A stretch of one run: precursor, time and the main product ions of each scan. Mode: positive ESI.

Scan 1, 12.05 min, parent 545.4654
{peak 91.8855 54 | peak 93.0703 59 | peak 121.0656 49 | peak 143.1063 52 | peak 152.1072 58 | peak 153.0917 67 | peak 163.1200 40 | peak 249.0450 45 | peak 280.0195 120 | peak 410.1263 129 | peak 513.4411 95 | peak 545.4664 1000}

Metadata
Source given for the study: environmental samples
Acquired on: Q Exactive
Study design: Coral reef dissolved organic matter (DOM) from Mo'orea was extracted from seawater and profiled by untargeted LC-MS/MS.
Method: Q Exactive LC-MS/MS, PPL extract
Material: seawater DOM (PPL extract)
Setting: coral reef, Mo'orea
Study: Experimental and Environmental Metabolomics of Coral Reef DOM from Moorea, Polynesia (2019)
